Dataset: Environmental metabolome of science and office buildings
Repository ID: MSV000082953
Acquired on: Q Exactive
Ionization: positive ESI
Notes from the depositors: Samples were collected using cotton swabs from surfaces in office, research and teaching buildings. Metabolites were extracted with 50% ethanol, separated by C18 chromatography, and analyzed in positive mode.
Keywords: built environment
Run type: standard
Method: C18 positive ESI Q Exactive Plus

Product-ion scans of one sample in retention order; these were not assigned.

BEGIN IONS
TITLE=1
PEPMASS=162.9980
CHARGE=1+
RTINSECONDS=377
80.9455 100
100.0246 70
105.0338 147
107.0860 46
113.9637 50
116.9663 198
122.0192 78
138.9856 46
139.9821 999
140.0297 756
END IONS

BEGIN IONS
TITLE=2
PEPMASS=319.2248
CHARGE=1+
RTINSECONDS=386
80.9481 32
89.0599 30
109.1013 21
113.0597 35
275.1485 24
301.2121 21
319.2229 999
END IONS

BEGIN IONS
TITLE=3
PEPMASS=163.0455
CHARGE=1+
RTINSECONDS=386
80.9455 103
100.0248 98
105.0338 197
113.9637 68
116.9663 206
139.9821 999
140.0297 754
140.9829 66
145.0648 60
163.0462 678
END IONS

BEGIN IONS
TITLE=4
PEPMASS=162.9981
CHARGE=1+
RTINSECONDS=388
80.9455 107
100.0247 77
105.0337 192
113.9637 45
116.9662 192
122.0189 64
139.9820 999
140.0297 768
140.9817 57
145.0649 48
END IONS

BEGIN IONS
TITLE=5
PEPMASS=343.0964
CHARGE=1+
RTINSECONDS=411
149.0486 159
235.0636 203
240.2319 411
253.0743 999
271.0849 225
276.0906 145
279.0536 703
297.0641 935
302.0694 310
320.0807 182
END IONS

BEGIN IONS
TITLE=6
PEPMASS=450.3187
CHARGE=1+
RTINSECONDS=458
69.9901 48
80.9482 11
81.0702 8
82.9455 9
239.8709 8
358.3080 55
360.3230 362
361.3259 46
404.3124 19
450.3185 999
END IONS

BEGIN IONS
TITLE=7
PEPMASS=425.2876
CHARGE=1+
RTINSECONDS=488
57.0704 12
71.0860 13
80.9484 30
85.0289 11
89.0600 30
90.9769 14
95.0861 10
133.0859 11
365.1907 16
425.2865 999
END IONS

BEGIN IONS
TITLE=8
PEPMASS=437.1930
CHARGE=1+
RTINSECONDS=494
57.0707 37
80.9485 39
89.0601 30
149.0021 25
184.8882 38
226.1895 31
437.1912 999
END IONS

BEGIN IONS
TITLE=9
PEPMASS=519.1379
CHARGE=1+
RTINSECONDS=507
73.0475 202
91.0578 246
149.0446 189
167.0553 380
239.0949 104
281.0506 217
299.0614 999
300.0612 110
344.9774 203
359.0282 93
END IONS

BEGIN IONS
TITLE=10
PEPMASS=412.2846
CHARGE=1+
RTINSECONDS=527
170.1173 196
182.1174 823
196.0967 110
213.1633 134
214.1071 999
217.1954 97
231.1740 127
384.2894 95
394.2735 308
412.2824 601
END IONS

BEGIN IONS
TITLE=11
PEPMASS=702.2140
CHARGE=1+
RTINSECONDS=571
73.0473 446
91.0577 741
223.0633 432
225.0424 301
285.0091 621
299.0612 605
355.0695 999
359.0279 602
371.1006 312
429.0886 315
END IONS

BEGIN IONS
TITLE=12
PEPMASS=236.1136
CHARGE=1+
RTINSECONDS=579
70.0657 732
110.0714 977
111.0919 990
112.0870 917
122.0713 946
124.0868 963
136.0868 842
149.0818 870
177.1134 739
190.1085 999
END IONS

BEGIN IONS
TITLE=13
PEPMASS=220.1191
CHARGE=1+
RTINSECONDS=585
110.0714 491
111.0918 668
112.0872 485
136.0869 559
137.0820 726
138.1026 332
177.1131 465
178.1084 739
179.0926 999
220.1178 559
END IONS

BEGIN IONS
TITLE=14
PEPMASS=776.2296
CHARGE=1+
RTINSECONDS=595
73.0473 374
91.0577 656
223.0629 325
225.0426 246
285.0090 545
299.0611 718
355.0694 999
359.0279 512
371.1009 265
429.0882 252
END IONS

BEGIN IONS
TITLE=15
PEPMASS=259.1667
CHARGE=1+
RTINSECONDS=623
109.0761 662
110.0716 904
112.0872 856
136.0868 843
149.0817 762
151.0976 768
175.0980 940
177.1133 858
216.1251 901
217.1202 999
END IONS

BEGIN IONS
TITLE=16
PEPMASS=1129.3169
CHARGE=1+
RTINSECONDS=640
91.0577 517
167.0552 522
221.0843 341
225.0424 568
239.0945 780
285.0090 394
299.0611 999
355.0695 783
359.0277 667
429.0879 419
END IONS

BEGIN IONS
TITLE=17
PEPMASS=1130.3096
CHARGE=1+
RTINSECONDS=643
91.0577 597
149.0447 368
167.0553 540
221.0840 396
225.0427 623
239.0946 882
299.0611 999
355.0694 778
359.0278 605
429.0881 363
END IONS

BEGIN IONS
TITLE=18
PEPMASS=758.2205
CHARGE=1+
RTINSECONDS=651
73.0473 280
91.0577 353
149.0446 220
167.0553 354
225.0431 208
239.0945 213
281.0509 176
299.0613 999
300.0627 173
359.0279 448
END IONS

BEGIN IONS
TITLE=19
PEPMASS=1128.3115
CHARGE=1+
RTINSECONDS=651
91.0577 461
167.0554 433
221.0840 380
225.0425 571
239.0946 830
285.0095 359
299.0612 999
355.0693 902
359.0280 706
429.0882 487
END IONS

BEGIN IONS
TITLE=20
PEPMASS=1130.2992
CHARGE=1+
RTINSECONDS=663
91.0577 528
167.0552 609
221.0840 418
225.0426 599
239.0945 927
299.0613 999
355.0695 824
356.0694 409
359.0280 647
429.0880 420
END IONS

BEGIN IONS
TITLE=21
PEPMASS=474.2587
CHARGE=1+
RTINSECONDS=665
62.9825 81
173.0061 45
190.0835 54
229.0682 261
241.0680 39
273.0578 176
404.2165 60
430.2336 61
456.2499 37
474.2587 999
END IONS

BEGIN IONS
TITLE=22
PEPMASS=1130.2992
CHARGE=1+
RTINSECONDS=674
91.0577 579
149.0446 381
167.0552 575
221.0839 387
225.0425 596
239.0946 924
299.0613 999
355.0695 809
359.0278 642
429.0879 403
END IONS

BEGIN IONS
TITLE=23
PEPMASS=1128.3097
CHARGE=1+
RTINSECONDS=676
91.0577 497
167.0552 481
221.0840 362
225.0426 576
239.0946 874
285.0092 407
299.0614 999
355.0694 913
359.0279 695
429.0882 439
END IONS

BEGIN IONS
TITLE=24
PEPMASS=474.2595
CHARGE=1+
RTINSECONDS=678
62.9824 84
173.0056 48
190.0835 56
229.0682 246
241.0685 47
273.0579 182
404.2164 56
430.2326 38
456.2473 84
474.2587 999
END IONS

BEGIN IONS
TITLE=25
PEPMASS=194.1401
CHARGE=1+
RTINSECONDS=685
83.0608 286
110.0715 399
111.0919 435
112.0872 479
136.0868 999
151.0974 441
152.1177 310
153.1132 350
177.1132 536
194.1387 887
END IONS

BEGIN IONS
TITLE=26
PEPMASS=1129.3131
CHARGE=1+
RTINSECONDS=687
91.0577 585
149.0447 366
167.0553 542
221.0840 393
225.0426 610
239.0946 892
299.0612 999
355.0694 744
356.0698 370
359.0280 668
END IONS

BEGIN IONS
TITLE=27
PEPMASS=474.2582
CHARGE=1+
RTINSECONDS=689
62.9824 84
173.0061 53
190.0837 63
229.0683 259
241.0675 55
273.0577 182
404.2167 44
430.2314 43
456.2494 60
474.2586 999
END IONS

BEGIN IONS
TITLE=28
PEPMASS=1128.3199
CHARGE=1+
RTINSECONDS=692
91.0577 535
167.0552 502
221.0840 416
225.0426 614
239.0947 797
285.0092 389
299.0613 999
355.0694 911
359.0280 698
429.0886 499
END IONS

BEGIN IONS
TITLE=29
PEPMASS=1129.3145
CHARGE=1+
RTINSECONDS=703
91.0577 492
167.0552 472
221.0841 400
225.0427 531
239.0946 840
285.0092 375
299.0612 999
355.0695 862
359.0279 641
429.0883 437
END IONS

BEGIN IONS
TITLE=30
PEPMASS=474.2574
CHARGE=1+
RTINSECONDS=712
62.9823 86
135.0026 48
173.0066 50
190.0844 57
229.0684 243
241.0679 43
273.0582 171
430.2323 42
456.2453 60
474.2584 999
END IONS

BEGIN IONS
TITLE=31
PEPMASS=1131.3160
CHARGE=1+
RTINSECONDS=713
91.0578 749
167.0553 703
225.0427 664
239.0946 995
299.0614 999
300.0620 558
355.0690 762
356.0702 565
357.0674 553
359.0274 619
END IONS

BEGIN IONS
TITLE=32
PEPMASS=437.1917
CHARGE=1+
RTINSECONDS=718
64.9779 16
90.9768 20
91.9295 12
95.0842 13
95.8812 14
98.9839 16
127.9997 13
191.8584 16
358.9830 16
437.1897 999
END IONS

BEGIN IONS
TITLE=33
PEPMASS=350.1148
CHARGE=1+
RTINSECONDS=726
110.0714 84
139.9876 37
161.9692 43
227.0350 46
236.9283 48
241.1193 41
268.0615 999
269.0639 65
309.0878 331
350.1159 118
END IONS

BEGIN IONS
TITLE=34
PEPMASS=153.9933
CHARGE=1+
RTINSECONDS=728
71.9408 386
89.0023 728
90.0011 152
98.0076 172
101.0113 311
112.0181 999
112.9669 683
113.0167 285
113.9638 194
117.9596 173
END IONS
